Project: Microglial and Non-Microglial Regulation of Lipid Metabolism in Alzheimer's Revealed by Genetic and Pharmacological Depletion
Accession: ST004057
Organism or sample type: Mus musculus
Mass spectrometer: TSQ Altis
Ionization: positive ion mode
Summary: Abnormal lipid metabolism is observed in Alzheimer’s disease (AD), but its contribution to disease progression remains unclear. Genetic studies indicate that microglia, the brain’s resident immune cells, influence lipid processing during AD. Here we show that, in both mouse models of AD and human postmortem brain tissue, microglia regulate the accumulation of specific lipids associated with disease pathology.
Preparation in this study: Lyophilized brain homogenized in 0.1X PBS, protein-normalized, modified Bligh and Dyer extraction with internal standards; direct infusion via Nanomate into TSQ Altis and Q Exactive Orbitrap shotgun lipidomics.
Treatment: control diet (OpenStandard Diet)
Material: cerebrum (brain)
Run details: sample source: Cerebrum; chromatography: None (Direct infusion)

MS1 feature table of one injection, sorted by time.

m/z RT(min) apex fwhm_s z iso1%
668.6 0.06 1.2e5 7 - -
685.7 0.10 1.3e5 7 - -
558.7 0.10 1.2e5 5 - -
637.4 0.12 1.8e5 6 - -
673.7 0.14 1.5e5 5 - -
691.6 0.14 8.1e4 8 - -
819.4 0.15 7.6e5 3 - -
799.9 0.15 1.3e5 8 - -
784.7 0.17 8.1e4 7 - -
645.3 0.20 9.3e5 3 - -
728.7 0.21 9.4e4 8 - -
550.3 0.27 1.2e6 3 - -
